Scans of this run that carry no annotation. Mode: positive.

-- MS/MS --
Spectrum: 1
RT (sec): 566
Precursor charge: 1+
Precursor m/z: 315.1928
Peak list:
90.977, 4
107.086, 5
174.940, 4
176.868, 7
238.868, 13
254.212, 36
254.248, 40
256.879, 100
257.880, 15
269.267, 20
270.271, 5
282.858, 26
300.868, 84
301.870, 14
302.868, 6

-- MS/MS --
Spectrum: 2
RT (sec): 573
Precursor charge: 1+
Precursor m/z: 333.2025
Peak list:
66.981, 5
98.985, 100
100.989, 6
176.988, 11
180.863, 5
242.864, 8
256.131, 8
260.875, 66
261.876, 12
269.267, 9
270.271, 11
271.272, 30
286.854, 23
304.864, 73
305.866, 8
322.839, 6
333.206, 68

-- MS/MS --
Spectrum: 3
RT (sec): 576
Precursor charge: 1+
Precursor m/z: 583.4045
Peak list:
59.050, 17
101.060, 100

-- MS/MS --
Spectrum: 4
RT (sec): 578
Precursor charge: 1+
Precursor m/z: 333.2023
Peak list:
66.981, 7
98.985, 100
176.989, 13
180.863, 5
196.109, 5
242.863, 12
248.103, 6
256.131, 5
260.875, 79
261.877, 11
269.266, 13
270.271, 17
271.273, 40
272.222, 6
286.854, 26
304.865, 91
305.866, 13
322.838, 6
333.205, 99

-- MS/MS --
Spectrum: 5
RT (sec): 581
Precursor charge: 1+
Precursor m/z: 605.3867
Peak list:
61.008, 1
67.023, 11
263.895, 1
452.304, 2
597.607, 1
605.387, 100

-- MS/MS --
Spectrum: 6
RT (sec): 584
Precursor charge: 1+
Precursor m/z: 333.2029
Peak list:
98.985, 100
100.988, 8
174.939, 5
176.989, 12
180.864, 6
196.109, 6
242.863, 14
256.131, 7
260.875, 83
261.876, 9
269.267, 12
270.269, 17
271.273, 41
276.950, 5
286.854, 22
304.864, 95
305.866, 9
322.839, 5
333.206, 92

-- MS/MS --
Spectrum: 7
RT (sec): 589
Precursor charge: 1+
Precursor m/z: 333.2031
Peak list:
98.985, 100
100.989, 7
176.989, 10
180.864, 6
196.109, 5
242.863, 11
256.131, 6
260.875, 89
261.876, 11
269.267, 12
270.270, 15
271.273, 40
286.854, 23
304.864, 90
305.867, 15
315.109, 16
322.839, 8
333.207, 66

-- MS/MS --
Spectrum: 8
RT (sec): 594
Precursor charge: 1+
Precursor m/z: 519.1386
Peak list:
91.058, 28
104.107, 18
149.045, 15
167.055, 46
184.073, 29
239.095, 6
281.052, 10
299.062, 100
300.062, 10
344.977, 34
359.029, 11
360.028, 4

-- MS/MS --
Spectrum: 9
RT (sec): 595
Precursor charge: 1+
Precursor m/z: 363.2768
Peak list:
266.248, 94
279.054, 10
297.064, 27
302.224, 99
313.114, 26
331.123, 35
349.135, 100
350.139, 7

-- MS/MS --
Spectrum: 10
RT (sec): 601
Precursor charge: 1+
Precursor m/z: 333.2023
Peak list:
98.985, 100
100.989, 6
176.989, 18
180.864, 7
196.109, 6
242.864, 9
248.102, 7
249.185, 10
256.131, 7
260.875, 88
261.876, 12
269.266, 15
270.270, 18
271.273, 38
272.222, 7
286.853, 24
304.864, 100
305.865, 15
315.110, 17
322.839, 7
333.206, 87

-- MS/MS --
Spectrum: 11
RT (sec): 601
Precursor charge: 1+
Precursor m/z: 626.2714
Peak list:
67.066, 15
250.254, 4
262.253, 4
280.263, 100
281.266, 23

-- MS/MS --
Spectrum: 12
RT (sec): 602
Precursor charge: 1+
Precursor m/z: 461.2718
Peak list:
95.893, 1
221.950, 7
223.947, 23
241.959, 2
277.977, 3
279.974, 13
314.925, 1
315.166, 3
316.163, 2
325.167, 8
340.797, 2
343.178, 2
345.187, 2
352.797, 2
359.026, 5
371.240, 3
381.194, 2
389.249, 2
461.270, 100

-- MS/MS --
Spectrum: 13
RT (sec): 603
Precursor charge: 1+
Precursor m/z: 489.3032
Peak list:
86.097, 1
331.124, 4
335.119, 1
336.804, 1
349.137, 7
351.131, 5
352.135, 2
353.130, 6
362.782, 2
385.720, 1
489.302, 100

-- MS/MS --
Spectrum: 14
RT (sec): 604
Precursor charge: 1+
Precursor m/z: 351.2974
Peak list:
59.050, 5
101.060, 56
139.015, 11
272.983, 7
274.872, 13
274.979, 17
290.245, 100
291.249, 9
292.262, 5
333.121, 16
336.274, 6
351.298, 11

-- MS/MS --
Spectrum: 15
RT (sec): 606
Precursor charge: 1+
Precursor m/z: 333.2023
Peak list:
66.938, 13
98.985, 89
100.989, 8
113.096, 7
176.989, 11
180.864, 7
242.864, 12
249.185, 23
256.130, 7
260.875, 89
261.876, 10
269.266, 14
270.269, 18
271.272, 45
286.854, 28
289.130, 6
304.864, 100
305.864, 11
315.109, 29
322.838, 7
331.106, 6
333.206, 73

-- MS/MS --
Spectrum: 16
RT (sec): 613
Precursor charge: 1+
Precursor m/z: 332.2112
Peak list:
98.985, 21
260.875, 9
268.263, 12
269.267, 29
270.270, 100
271.273, 11
304.865, 11
332.213, 41

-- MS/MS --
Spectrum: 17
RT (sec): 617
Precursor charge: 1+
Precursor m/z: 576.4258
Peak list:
280.263, 100
281.267, 9

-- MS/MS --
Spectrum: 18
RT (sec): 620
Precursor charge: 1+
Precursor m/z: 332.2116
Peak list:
98.985, 23
260.875, 8
268.263, 12
269.267, 27
270.270, 100
271.273, 9
303.867, 5
304.865, 10
332.212, 39

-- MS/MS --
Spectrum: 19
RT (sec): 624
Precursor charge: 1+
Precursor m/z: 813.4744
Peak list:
67.065, 9
70.952, 1
75.002, 1
96.893, 2
131.927, 1
172.842, 2
559.252, 15
560.258, 2
681.433, 11
813.475, 100

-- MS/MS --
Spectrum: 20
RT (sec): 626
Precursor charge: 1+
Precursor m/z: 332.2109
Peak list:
98.985, 26
260.875, 10
268.263, 12
269.267, 30
270.270, 100
271.273, 10
304.865, 14
332.212, 42

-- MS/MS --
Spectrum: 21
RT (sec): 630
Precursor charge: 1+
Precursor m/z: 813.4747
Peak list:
66.914, 9
182.841, 1
225.977, 1
265.196, 1
271.045, 1
336.308, 1
450.503, 1
559.254, 21
560.256, 2
681.435, 8
682.438, 2
756.529, 1
813.474, 100

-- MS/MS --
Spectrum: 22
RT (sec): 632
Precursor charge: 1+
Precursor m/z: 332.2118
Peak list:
98.985, 23
260.875, 10
268.263, 11
269.267, 29
270.270, 100
271.273, 11
304.865, 13
332.212, 44

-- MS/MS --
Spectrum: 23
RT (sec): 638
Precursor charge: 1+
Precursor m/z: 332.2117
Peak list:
98.985, 24
260.875, 10
268.263, 12
269.267, 29
270.270, 100
271.273, 10
304.864, 13
332.212, 41

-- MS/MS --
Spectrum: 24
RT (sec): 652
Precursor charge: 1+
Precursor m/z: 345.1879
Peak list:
59.061, 4
118.086, 5
255.157, 6
266.248, 10
283.246, 8
284.258, 100
285.260, 6
287.146, 7
345.188, 98

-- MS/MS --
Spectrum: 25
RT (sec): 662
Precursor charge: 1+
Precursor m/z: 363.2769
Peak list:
59.050, 4
253.075, 4
266.248, 82
279.055, 7
297.065, 28
302.224, 100
303.228, 7
331.123, 33
336.804, 7
349.135, 73
350.139, 4

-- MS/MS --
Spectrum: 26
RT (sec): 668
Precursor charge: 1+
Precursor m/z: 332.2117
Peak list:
98.985, 24
260.875, 11
268.264, 11
269.267, 28
270.270, 100
271.273, 9
286.854, 4
304.865, 11
332.213, 39

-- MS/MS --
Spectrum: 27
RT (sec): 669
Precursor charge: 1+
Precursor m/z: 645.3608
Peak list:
58.947, 2
59.050, 14
87.044, 2
344.285, 2
355.123, 2
627.348, 3
645.361, 100

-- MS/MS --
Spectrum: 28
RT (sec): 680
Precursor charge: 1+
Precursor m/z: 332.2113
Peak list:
98.985, 27
260.875, 12
268.264, 13
269.267, 27
270.270, 100
271.273, 11
286.854, 4
303.868, 5
304.864, 14
332.212, 46

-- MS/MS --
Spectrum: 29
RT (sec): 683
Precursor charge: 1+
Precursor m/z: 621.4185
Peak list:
81.071, 1
184.074, 6
259.091, 1
294.835, 1
452.402, 1
490.200, 1
537.732, 1
621.418, 100

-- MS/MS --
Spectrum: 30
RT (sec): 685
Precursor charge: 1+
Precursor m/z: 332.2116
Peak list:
98.985, 28
260.875, 12
268.263, 11
269.267, 31
270.270, 100
271.273, 10
303.868, 4
304.865, 14
332.213, 46

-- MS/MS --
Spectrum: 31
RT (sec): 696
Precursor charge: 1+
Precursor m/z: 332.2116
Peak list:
98.985, 28
260.875, 14
268.263, 11
269.267, 28
270.270, 100
271.272, 10
303.867, 6
304.864, 15
332.212, 48

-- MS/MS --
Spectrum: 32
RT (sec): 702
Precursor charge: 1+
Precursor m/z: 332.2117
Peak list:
98.985, 28
259.879, 5
260.875, 15
268.264, 12
269.267, 30
270.270, 100
271.273, 11
286.854, 4
303.867, 6
304.865, 18
332.212, 54

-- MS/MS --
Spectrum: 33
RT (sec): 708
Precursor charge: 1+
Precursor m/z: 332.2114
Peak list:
98.985, 28
259.878, 5
260.875, 16
268.263, 12
269.267, 30
270.270, 100
271.272, 9
286.854, 4
303.868, 6
304.865, 18
332.213, 55

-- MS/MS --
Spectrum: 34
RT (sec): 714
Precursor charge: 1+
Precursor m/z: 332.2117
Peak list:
98.985, 27
259.878, 5
260.875, 16
268.263, 11
269.267, 27
270.270, 100
271.272, 10
286.854, 6
303.867, 6
304.864, 18
332.212, 53

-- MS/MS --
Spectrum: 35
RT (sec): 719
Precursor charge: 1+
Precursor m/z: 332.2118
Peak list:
98.985, 31
259.877, 4
260.875, 16
268.263, 14
269.267, 29
270.270, 100
271.273, 10
286.854, 6
303.868, 7
304.865, 17
332.212, 58

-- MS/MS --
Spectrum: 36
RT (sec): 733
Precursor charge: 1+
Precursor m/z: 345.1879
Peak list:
59.061, 5
67.066, 5
118.086, 5
255.157, 5
266.248, 7
283.246, 11
284.258, 100
287.147, 5
345.188, 87

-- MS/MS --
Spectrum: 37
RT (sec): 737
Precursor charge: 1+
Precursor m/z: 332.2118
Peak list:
98.985, 30
259.878, 6
260.875, 18
268.264, 12
269.267, 29
270.270, 100
271.273, 11
286.853, 6
303.867, 7
304.865, 19
332.212, 61

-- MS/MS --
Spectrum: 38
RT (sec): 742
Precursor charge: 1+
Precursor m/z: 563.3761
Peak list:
86.097, 1
104.107, 4
184.073, 11
185.077, 1
563.377, 100

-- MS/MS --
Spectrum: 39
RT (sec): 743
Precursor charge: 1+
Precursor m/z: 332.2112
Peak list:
98.985, 32
259.878, 6
260.875, 16
268.264, 13
269.267, 27
270.270, 100
271.273, 10
286.854, 6
303.867, 7
304.865, 21
332.212, 61

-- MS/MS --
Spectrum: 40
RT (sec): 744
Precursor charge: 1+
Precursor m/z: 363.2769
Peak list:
251.200, 8
266.248, 65
267.250, 4
297.065, 19
302.224, 100
303.228, 7
331.124, 14
331.157, 5
336.803, 8
349.132, 18
349.169, 8

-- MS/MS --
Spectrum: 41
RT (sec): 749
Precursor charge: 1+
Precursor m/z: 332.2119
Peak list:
98.985, 32
176.989, 4
240.269, 4
259.878, 6
260.875, 18
268.263, 12
269.267, 28
270.270, 100
271.273, 10
286.854, 6
303.867, 6
304.865, 18
332.212, 64

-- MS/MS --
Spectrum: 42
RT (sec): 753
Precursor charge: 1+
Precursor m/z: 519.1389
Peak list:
73.047, 8
91.058, 40
149.045, 16
167.055, 40
168.055, 4
223.065, 4
239.095, 6
281.050, 13
299.062, 100
299.095, 4
300.061, 8
315.130, 7
344.977, 30
359.029, 9

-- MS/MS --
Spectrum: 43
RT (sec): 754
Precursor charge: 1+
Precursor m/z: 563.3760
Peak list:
66.887, 4
66.891, 1
104.107, 4
144.108, 1
184.074, 12
185.077, 1
404.467, 1
563.377, 100

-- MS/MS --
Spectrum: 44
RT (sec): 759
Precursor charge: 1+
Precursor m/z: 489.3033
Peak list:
51.080, 1
59.092, 2
116.939, 1
129.102, 1
150.948, 2
233.191, 2
362.783, 6
489.303, 100

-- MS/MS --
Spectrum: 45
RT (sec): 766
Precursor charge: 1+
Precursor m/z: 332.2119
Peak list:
91.055, 4
98.985, 37
259.878, 6
260.875, 20
268.263, 11
269.267, 26
270.270, 100
271.273, 10
286.854, 6
303.867, 9
304.865, 21
332.213, 70

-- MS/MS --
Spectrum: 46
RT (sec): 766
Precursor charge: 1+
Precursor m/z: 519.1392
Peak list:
66.993, 6
66.996, 22
73.047, 5
91.058, 30
149.045, 13
167.056, 51
225.043, 6
239.095, 5
281.052, 11
299.062, 100
300.063, 14
344.975, 25
359.029, 12

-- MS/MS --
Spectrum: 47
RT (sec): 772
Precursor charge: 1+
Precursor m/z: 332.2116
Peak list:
91.055, 5
98.985, 34
240.268, 5
259.877, 6
260.875, 20
268.263, 11
269.267, 28
270.270, 100
271.273, 11
286.854, 7
303.867, 8
304.864, 20
332.212, 72

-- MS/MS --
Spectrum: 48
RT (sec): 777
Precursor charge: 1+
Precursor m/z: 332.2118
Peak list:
98.985, 40
240.269, 5
259.878, 6
260.875, 20
268.263, 11
269.267, 30
270.270, 100
271.272, 10
286.854, 5
303.868, 8
304.864, 23
332.212, 70

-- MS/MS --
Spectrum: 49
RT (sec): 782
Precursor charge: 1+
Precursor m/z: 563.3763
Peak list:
86.097, 1
104.107, 12
184.073, 22
563.377, 100

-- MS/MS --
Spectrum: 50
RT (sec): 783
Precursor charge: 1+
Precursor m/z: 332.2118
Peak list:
91.055, 5
98.985, 39
240.269, 5
259.878, 7
260.875, 19
268.263, 12
269.267, 30
270.270, 100
271.272, 10
286.854, 6
303.868, 7
304.864, 21
332.212, 73

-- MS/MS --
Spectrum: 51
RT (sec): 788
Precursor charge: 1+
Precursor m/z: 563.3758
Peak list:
86.097, 1
104.107, 13
184.073, 26
563.377, 100

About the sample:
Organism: Bathymodiolus azoricus
Instrument: Q Exactive
Preparation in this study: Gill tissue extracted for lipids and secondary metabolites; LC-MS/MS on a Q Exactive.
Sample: material: gill tissue
Title: Bathymodiolus comp
